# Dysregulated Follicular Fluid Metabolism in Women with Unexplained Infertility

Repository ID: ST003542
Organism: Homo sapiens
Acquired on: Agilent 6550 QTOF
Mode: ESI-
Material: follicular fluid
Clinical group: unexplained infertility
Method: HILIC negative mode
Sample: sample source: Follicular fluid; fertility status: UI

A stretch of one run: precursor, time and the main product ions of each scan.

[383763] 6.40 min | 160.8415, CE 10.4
     Mass         I
===================
 118.9927        26
 119.0192        38
 135.0027         9
 160.8386       100

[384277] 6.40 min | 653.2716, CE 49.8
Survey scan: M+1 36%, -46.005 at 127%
     Mass         I
===================
 137.0236        86
 137.9966        13
 138.0305        30
 152.0379        26
 152.0490        22
 167.0720        79
 181.0157        86
 182.0221        20
 197.0425        39
 198.0596        18
 198.0800        17
 211.0585       100
 250.1056        15
 313.0333        13
 380.1546        21
 380.1761        26
 381.1733        16
 577.1167        16
 577.2202        51
 578.1825        13
 592.2437        26
 593.2531        13

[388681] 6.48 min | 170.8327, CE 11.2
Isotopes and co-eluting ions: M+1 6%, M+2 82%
     Mass         I
===================
 100.9967        31
 102.9892        17
 119.0157        30
 136.9322        42
 155.0465        12
 170.8348       100

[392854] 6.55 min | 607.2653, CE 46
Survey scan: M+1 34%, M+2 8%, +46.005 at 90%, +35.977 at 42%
     Mass         I
===================
 118.9927         9
 137.0245        64
 138.0303        18
 152.0484        31
 153.0382        13
 153.0581        16
 167.0710       100
 168.0573         9
 168.0774        14
 181.0132        34
 185.0688         9
 197.0463        12
 197.0652         8
 198.0476        10
 211.0621        67
 288.0899        10
 380.1475        19
 380.1703        14
 395.1997        12
 577.2072         9
 578.2228         8
 592.2500        11

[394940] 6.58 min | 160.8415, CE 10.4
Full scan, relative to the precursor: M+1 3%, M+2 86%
     Mass         I
===================
 118.0149        18
 142.9902        35
 160.8413       100

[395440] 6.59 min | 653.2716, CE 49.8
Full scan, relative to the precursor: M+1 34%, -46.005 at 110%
     Mass         I
===================
 137.0072        50
 137.0255       100
 137.9749        16
 137.9940        18
 152.0229        31
 152.0470        39
 153.0584        16
 167.0729        91
 168.0742        16
 181.0086        65
 183.0228        16
 196.0396        15
 197.0452        39
 210.0811        14
 211.0574        86
 212.0676        18
 349.1221        15
 380.1046        16
 380.1745        22
 577.1122        16
 577.2112        36
 578.2096        13

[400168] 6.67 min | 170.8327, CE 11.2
     Mass         I
===================
 102.9695        31
 109.0280        16
 127.0573        18
 130.9792        50
 170.8328       100

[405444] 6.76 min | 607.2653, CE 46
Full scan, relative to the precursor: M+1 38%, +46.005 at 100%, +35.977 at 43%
     Mass         I
===================
 123.0089        18
 137.0238       100
 137.0373        38
 137.9974        17
 152.0187        13
 152.0486        50
 166.9993        21
 167.0496        23
 167.0723        98
 168.0612        20
 168.0740        19
 181.0000        28
 197.0174        22
 197.0388        20
 211.0580        99
 212.0484        11
 212.0674        16
 236.0849        12
 332.1689        16
 380.1756        33
 577.2184        15
 592.2388        25

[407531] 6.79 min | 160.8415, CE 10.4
     Mass         I
===================
 160.8228        35
 160.8411       100
 161.2295         4
 161.3256         4

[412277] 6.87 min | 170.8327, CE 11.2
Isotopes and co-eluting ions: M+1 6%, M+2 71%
     Mass         I
===================
 104.9962        40
 130.9513        24
 137.8545        23
 170.8321       100

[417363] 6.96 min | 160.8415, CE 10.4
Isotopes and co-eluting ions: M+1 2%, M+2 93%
     Mass         I
===================
 144.8745         4
 160.8400       100

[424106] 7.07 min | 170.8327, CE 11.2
     Mass         I
===================
 127.0600        57
 133.0315         6
 134.8453        36
 134.8653        42
 136.8660        22
 145.0219        17
 154.9473        17
 170.8320       100

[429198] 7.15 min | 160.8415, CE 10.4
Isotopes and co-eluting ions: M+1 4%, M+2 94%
     Mass         I
===================
 118.9932        15
 160.8402       100

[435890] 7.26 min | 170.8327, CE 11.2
     Mass         I
===================
 125.0036         9
 136.8547        11
 154.9169         8
 170.8325       100

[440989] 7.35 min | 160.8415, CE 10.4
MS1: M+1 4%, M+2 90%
     Mass         I
===================
 148.5779         9
 160.8412       100

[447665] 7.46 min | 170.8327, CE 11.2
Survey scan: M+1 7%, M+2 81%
     Mass         I
===================
 102.9794        19
 104.9967        45
 109.0238         6
 126.8809        10
 136.8416         7
 154.9213        20
 170.8345       100

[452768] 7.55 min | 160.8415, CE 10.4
     Mass         I
===================
 103.0544       100

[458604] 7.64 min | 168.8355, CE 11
     Mass         I
===================
 125.0114        54
 132.8708        30
 134.8685        18
 136.8699         9
 168.8355       100

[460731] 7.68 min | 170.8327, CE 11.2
     Mass         I
===================
 104.9775        42
 133.0355        69
 152.9893        66
 170.8345       100

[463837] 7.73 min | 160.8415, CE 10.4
     Mass         I
===================
 115.4866         4
 118.0262        10
 160.8425       100

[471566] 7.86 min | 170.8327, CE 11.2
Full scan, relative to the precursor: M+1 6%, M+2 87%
     Mass         I
===================
 104.9934        19
 115.0184        24
 128.8440        12
 134.8679        61
 136.9352        36
 170.8329       100

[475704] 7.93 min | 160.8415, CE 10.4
     Mass         I
===================
 119.0348        37
 124.8845        10
 142.9863        17
 160.8425       100

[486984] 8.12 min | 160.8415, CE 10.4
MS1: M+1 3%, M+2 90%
     Mass         I
===================
 107.0482        16
 117.0221        11
 118.0300        34
 120.9761         6
 160.8415       100

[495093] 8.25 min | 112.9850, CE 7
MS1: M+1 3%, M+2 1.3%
     Mass         I
===================
 112.9742       100
 112.9840        75
 113.0116        15

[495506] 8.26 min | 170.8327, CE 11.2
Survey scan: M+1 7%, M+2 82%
     Mass         I
===================
 112.9861         8
 130.9752        11
 136.0078        19
 152.9954        32
 170.8314       100

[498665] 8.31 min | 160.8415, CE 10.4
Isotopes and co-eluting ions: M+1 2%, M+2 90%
     Mass         I
===================
 118.0300       100

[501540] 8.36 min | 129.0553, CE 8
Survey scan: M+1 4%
     Mass         I
===================
 123.0467       100

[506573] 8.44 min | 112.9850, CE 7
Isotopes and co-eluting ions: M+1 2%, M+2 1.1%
     Mass         I
===================
 112.9877       100
 113.0242        91

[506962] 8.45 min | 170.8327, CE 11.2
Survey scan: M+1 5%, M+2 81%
     Mass         I
===================
 106.9613        34
 106.9798        29
 135.9866         9
 136.8639        42
 136.9230        23
 142.9905        16
 170.8337       100

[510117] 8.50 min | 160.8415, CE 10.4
     Mass         I
===================
 116.9817        31
 140.9864         7
 160.8394       100

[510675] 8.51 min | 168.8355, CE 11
     Mass         I
===================
 106.9793        14
 112.9867        70
 118.9928        55
 123.0067        31
 123.8772        13
 125.0218        82
 125.0581         9
 168.8353       100

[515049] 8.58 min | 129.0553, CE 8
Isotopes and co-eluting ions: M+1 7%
     Mass         I
===================
 129.0581       100

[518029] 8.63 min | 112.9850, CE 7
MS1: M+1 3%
     Mass         I
===================
 112.9559        38
 112.9857       100

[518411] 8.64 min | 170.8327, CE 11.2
     Mass         I
===================
 101.0245         9
 102.9627        26
 104.9719        13
 136.9312         9
 152.9897        42
 170.8344       100

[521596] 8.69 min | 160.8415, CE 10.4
     Mass         I
===================
 118.0272        42
 148.8069         2
 160.8419       100

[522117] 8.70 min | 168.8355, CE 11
     Mass         I
===================
 112.9857         8
 121.0031        13
 136.8612        24
 142.0455        12
 154.0430        25
 168.8355       100

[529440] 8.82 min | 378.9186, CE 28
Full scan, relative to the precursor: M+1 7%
     Mass         I
===================
 112.9802         8
 128.9477         4
 146.9377         3
 146.9528         3
 172.0086         4
 190.9445       100
 191.0229         5
 191.9425         4
 192.9393         4
 194.9369         4
 271.8322         4
 284.8772         3
 284.9124         3
 284.9350        12

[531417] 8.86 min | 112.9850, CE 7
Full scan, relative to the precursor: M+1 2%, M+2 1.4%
     Mass         I
===================
 112.9766       100
 112.9870        67

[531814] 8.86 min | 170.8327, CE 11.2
     Mass         I
===================
 101.9790         7
 104.9757        50
 170.8311       100

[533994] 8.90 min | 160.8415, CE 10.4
     Mass         I
===================
 120.9405         3
 127.8735         6
 136.3973         9
 160.8421       100

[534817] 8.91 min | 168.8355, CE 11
     Mass         I
===================
 101.0021        18
 107.0153        25
 134.8690        16
 168.8329       100

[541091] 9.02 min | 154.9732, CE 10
     Mass         I
===================
 110.9812        47
 112.9853       100
 132.8548        14
 136.9486        17
 138.9213        78

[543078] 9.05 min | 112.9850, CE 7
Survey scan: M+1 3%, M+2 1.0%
     Mass         I
===================
 112.9826       100

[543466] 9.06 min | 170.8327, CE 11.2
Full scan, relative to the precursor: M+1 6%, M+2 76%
     Mass         I
===================
 134.8677        35
 136.8551        13
 136.9353        23
 154.9467        16
 170.8341       100

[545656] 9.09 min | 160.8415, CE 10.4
     Mass         I
===================
 118.0315        22
 119.0349         9
 132.9792         8
 160.8411       100

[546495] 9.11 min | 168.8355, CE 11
     Mass         I
===================
 104.9957        48
 129.0587        45
 134.8661        89
 142.9953       100
 168.8357        62

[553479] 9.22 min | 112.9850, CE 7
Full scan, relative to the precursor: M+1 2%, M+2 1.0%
     Mass         I
===================
 112.9867       100
 113.1745         5

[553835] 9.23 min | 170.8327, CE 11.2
     Mass         I
===================
 112.9871        70
 119.0156        14
 136.8416        33
 136.8648        45
 170.8315       100

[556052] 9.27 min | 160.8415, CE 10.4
     Mass         I
===================
 102.9978        18
 105.0379         7
 118.0305        63
 143.0113        27
 160.8401       100

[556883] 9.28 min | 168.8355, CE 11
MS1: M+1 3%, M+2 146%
     Mass         I
===================
 104.0096         7
 104.9826         9
 105.0154        55
 105.9123        13
 120.9909        14
 123.0027        22
 125.0195        18
 128.9626         4
 134.8645        13
 142.9863        19
 168.8362       100

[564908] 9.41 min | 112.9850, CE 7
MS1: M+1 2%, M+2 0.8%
     Mass         I
===================
 112.9894       100

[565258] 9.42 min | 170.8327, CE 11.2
     Mass         I
===================
 130.9604        98
 131.9943        66
 136.8416        37
 170.8313       100

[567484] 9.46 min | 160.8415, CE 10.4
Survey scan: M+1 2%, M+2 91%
     Mass         I
===================
 119.0163        33
 119.0384         2
 133.1761         9
 143.0113        12
 160.8426       100

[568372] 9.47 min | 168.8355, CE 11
     Mass         I
===================
 112.9746        13
 119.9178        11
 124.0167        16
 124.9919        18
 125.0232        92
 126.0297        12
 130.9831        29
 134.8651        33
 136.8538        18
 136.9390        33
 136.9678         4
 168.8374       100

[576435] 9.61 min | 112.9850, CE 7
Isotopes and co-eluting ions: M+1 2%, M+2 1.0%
     Mass         I
===================
 112.9855       100

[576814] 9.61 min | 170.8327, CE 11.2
     Mass         I
===================
 102.9850        81
 112.9857        36
 120.9881        50
 128.9942        50
 134.8636        27
 136.8375        25
 136.8619        10
 154.9343        89
 170.8335       100

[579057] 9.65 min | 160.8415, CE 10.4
     Mass         I
===================
 118.0077        22
 118.0304        42
 144.8954        11
 160.8430       100

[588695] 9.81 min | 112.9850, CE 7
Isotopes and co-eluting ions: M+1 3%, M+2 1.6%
     Mass         I
===================
 112.9820       100

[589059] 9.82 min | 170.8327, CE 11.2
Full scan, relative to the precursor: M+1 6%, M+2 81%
     Mass         I
===================
 119.0080        35
 136.9190        18
 152.9771        20
 170.8346       100

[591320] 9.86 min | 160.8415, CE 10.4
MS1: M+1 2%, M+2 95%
     Mass         I
===================
 118.9971        29
 160.8414       100

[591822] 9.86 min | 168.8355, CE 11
     Mass         I
===================
 111.0435        31
 115.0455        33
 120.9823        15
 125.0233       100
 127.0284        20
 132.8670        34
 134.8674        73
 141.0484        13
 142.9928         7
 144.0340        16
 150.9982        24
 163.9333         7
 168.8378        53

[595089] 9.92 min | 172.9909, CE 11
     Mass         I
===================
 100.9935        32
 116.9920         9
 119.0186        70
 127.9996        32
 130.9661       100
 136.8619        19
 139.8723        32
 146.0126        23

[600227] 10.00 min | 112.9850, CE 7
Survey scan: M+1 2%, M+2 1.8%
     Mass         I
===================
 112.9632        46
 112.9820       100
 113.1599        20
